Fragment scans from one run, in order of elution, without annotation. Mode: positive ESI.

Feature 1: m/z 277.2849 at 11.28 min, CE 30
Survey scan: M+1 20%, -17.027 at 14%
#m/z | Intensität
57.0707 | 34
92.0770 | 22
98.9758 | 60
112.8959 | 19
116.9861 | 19
132.1382 | 42
146.1540 | 86
149.0234 | 100
158.9725 | 31
176.0223 | 16
176.9832 | 48
177.9778 | 17
194.9924 | 19
195.9890 | 24

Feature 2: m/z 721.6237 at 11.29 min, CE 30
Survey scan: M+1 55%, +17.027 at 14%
#m/z | Intensität
59.0613 | 100
89.0603 | 25
92.0783 | 43
116.1225 | 11
133.0859 | 15
197.8943 | 12
550.8193 | 15
597.0682 | 12
691.1073 | 15

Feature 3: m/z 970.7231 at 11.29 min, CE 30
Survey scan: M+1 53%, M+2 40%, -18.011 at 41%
#m/z | Intensität
77.9585 | 43
92.0755 | 72
92.0804 | 53
358.9927 | 76
387.0226 | 78
507.1581 | 43
525.9977 | 54
611.2723 | 73
639.3000 | 61
863.5448 | 100
864.5505 | 73

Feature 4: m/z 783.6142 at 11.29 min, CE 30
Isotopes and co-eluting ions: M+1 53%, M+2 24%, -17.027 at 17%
#m/z | Intensität
59.0613 | 100
76.9202 | 35
88.1125 | 49
102.1281 | 47
184.0730 | 78
201.1039 | 39
252.0970 | 37
272.0478 | 51
487.3667 | 43

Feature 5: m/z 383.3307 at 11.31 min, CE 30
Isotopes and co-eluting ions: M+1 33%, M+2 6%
#m/z | Intensität
59.0612 | 35
81.0706 | 17
83.0865 | 10
95.0861 | 15
110.1234 | 10
136.9407 | 12
260.3177 | 11
383.3295 | 100

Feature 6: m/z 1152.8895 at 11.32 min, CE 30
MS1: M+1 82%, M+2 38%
#m/z | Intensität
130.1535 | 48
204.1460 | 40
318.9247 | 70
336.9339 | 58
358.9902 | 47
460.8762 | 46
985.7499 | 100
986.7519 | 79
1043.6580 | 50

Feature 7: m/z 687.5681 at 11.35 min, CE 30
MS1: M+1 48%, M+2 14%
#m/z | Intensität
57.0707 | 52
59.0614 | 34
71.0863 | 43
81.0708 | 22
85.1022 | 32
92.0767 | 56
95.0862 | 35
203.8913 | 22
231.8214 | 23
255.0092 | 25
319.2234 | 61
687.5687 | 100

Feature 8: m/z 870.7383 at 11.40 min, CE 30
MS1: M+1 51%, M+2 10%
#m/z | Intensität
65.0649 | 30
67.0552 | 41
71.0863 | 58
81.0705 | 64
83.0860 | 46
85.1019 | 61
88.0406 | 28
92.0770 | 100
95.0858 | 56
138.8920 | 29
184.0727 | 54
216.9702 | 29
228.9243 | 38
718.9928 | 43

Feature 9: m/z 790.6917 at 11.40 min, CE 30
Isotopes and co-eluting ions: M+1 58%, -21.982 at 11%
#m/z | Intensität
81.0707 | 55
83.0862 | 42
85.0839 | 38
92.0781 | 100
93.0703 | 39
95.0861 | 72
109.1013 | 37
111.1172 | 37
121.1019 | 89
132.9249 | 36
184.0739 | 70
519.4359 | 50
547.4774 | 47
594.1994 | 39

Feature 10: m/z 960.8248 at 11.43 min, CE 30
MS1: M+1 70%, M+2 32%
#m/z | Intensität
71.0865 | 59
91.9517 | 37
97.1015 | 39
138.0877 | 39
167.0180 | 44
236.9559 | 49
260.8854 | 42
261.7973 | 42
282.0668 | 39
339.0923 | 100
461.4304 | 42
575.6483 | 41
691.5130 | 40
867.1713 | 41

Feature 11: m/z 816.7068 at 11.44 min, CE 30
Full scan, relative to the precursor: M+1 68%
#m/z | Intensität
59.0613 | 22
102.1283 | 18
109.0251 | 24
184.0735 | 100
247.1591 | 18
255.1768 | 22
501.1649 | 20
625.9832 | 20

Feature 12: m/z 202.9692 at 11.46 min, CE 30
#m/z | Intensität
57.0707 | 38
92.0766 | 25
114.9826 | 18
118.9672 | 17
119.9789 | 16
141.1020 | 20
141.1380 | 14
142.9320 | 25
149.0233 | 100
158.9731 | 16
163.9678 | 27
176.9829 | 28
181.9790 | 38
201.1588 | 18

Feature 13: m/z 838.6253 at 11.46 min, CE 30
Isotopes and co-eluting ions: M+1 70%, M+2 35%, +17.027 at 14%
#m/z | Intensität
59.0613 | 65
71.0863 | 48
92.0745 | 61
92.0794 | 95
521.2576 | 78
577.2871 | 55
761.5104 | 59
773.5386 | 100
774.5470 | 54
782.5587 | 51

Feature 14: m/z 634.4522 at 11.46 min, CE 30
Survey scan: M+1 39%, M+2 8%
#m/z | Intensität
59.0612 | 39
71.0864 | 31
81.0703 | 28
89.0603 | 98
92.0793 | 100
109.9274 | 33
133.0858 | 80
184.0742 | 31
202.9715 | 27
291.2314 | 31
509.0241 | 29
514.5154 | 28
532.7520 | 29

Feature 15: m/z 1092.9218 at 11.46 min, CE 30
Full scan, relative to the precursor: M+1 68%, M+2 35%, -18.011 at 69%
#m/z | Intensität
240.9457 | 15
255.2001 | 12
268.9777 | 100
269.9786 | 29
270.9933 | 41
289.0037 | 24
318.8643 | 13
380.2268 | 13
499.9496 | 13
521.2615 | 23
523.2695 | 19
689.6307 | 13
997.7873 | 29
998.7843 | 33

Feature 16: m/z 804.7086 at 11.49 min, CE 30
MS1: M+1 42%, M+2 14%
#m/z | Intensität
59.0612 | 100
69.0707 | 77
81.0708 | 48
83.0860 | 62
92.0774 | 96
121.1008 | 55
239.0582 | 71
255.0516 | 50
271.0472 | 84
391.8045 | 47
407.3401 | 53

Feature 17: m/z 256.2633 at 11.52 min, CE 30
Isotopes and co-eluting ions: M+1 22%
#m/z | Intensität
54.0110 | 22
59.0612 | 51
65.9007 | 19
75.0971 | 22
84.9021 | 23
97.1017 | 22
98.9761 | 26
152.9388 | 32
153.9342 | 27
158.0127 | 24
171.9442 | 88
256.2628 | 100

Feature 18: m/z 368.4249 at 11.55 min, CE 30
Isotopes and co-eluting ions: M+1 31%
#m/z | Intensität
57.0709 | 24
59.0611 | 19
71.0862 | 33
81.0704 | 41
83.0862 | 22
95.0857 | 30
101.0602 | 49
102.1278 | 19
109.1013 | 18
111.0443 | 31
129.0548 | 49
135.1171 | 29
147.0657 | 23
368.4225 | 100

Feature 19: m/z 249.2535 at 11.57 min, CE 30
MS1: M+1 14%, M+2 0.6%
#m/z | Intensität
118.1228 | 36
119.1265 | 2
132.1383 | 100
133.1418 | 9

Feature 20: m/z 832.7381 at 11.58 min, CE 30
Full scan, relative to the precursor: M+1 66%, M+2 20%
#m/z | Intensität
59.0612 | 61
67.0551 | 42
81.0708 | 48
83.0861 | 75
92.0747 | 55
93.0703 | 46
95.0861 | 100
109.1014 | 72
121.1016 | 43
123.1168 | 58
389.9119 | 46
561.4894 | 42
627.2000 | 49
823.6877 | 42

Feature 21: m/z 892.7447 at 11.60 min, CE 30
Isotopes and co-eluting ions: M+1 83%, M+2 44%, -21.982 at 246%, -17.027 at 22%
#m/z | Intensität
92.0775 | 35
118.9125 | 11
134.1551 | 10
142.1221 | 13
218.9842 | 12
222.1530 | 10
299.0246 | 14
311.0613 | 32
339.0930 | 100
340.0941 | 38
341.0927 | 14
355.0850 | 16
812.7264 | 11

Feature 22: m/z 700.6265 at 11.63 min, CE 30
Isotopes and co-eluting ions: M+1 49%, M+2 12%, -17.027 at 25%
#m/z | Intensität
55.0188 | 49
57.0709 | 4
71.0864 | 4
73.0292 | 7
85.1020 | 3
89.0062 | 35
92.0792 | 2
105.0010 | 3
115.0215 | 28
143.0161 | 100
144.0194 | 7
145.0119 | 3
161.0265 | 9
179.0377 | 2

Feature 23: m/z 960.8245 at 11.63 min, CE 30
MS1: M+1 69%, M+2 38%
#m/z | Intensität
84.0018 | 57
85.1018 | 72
97.1017 | 67
135.1175 | 63
137.0597 | 63
224.1859 | 64
339.0927 | 100
439.2354 | 88
550.6114 | 85
741.0450 | 78
902.1456 | 79

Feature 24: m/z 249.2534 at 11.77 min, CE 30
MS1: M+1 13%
#m/z | Intensität
90.0919 | 3
118.1228 | 36
119.1262 | 3
132.1383 | 100
133.1418 | 9

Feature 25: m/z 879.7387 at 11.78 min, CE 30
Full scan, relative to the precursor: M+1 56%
#m/z | Intensität
67.0549 | 49
69.0706 | 61
71.0863 | 50
81.0706 | 64
83.0861 | 55
85.1019 | 48
92.0788 | 100
95.0859 | 97
97.1016 | 70
102.1281 | 71
266.1527 | 40
296.9781 | 46
576.5110 | 43
879.7298 | 83

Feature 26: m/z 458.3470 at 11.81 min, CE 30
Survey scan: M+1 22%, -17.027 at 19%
#m/z | Intensität
75.8559 | 41
84.5890 | 45
89.0603 | 100
107.8506 | 36
120.1817 | 45
129.0548 | 49
198.4294 | 44

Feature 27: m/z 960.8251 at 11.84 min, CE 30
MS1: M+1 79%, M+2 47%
#m/z | Intensität
71.0863 | 43
85.1021 | 31
92.0788 | 100
102.1282 | 90
422.9554 | 35
560.5162 | 37
670.2170 | 36

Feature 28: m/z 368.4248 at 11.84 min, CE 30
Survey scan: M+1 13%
#m/z | Intensität
57.0708 | 23
95.0856 | 21
102.1283 | 19
111.0443 | 29
129.0545 | 34
215.1434 | 21
225.0484 | 18
368.4248 | 100

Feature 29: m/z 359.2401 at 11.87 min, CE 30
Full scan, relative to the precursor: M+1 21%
#m/z | Intensität
59.0613 | 17
79.8729 | 19
90.9655 | 19
92.0774 | 36
132.1380 | 23
184.1047 | 24
347.6961 | 24
359.2394 | 100

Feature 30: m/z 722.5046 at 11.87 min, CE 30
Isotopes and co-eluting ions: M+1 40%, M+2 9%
#m/z | Intensität
89.0603 | 100
116.7801 | 47
141.8377 | 43
255.3981 | 52
335.8391 | 51

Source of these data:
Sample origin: Homo sapiens
MS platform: Thermo Q Exactive Orbitrap
This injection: material: cultured cells; genotype: IFITM3 overexpression; strain: K562; group: K562 Oe-IFITM3; chromatography: Reversed phase; ACQUITY UPLC HSS T3 (150 x 2.1mm,1.8um)
Study: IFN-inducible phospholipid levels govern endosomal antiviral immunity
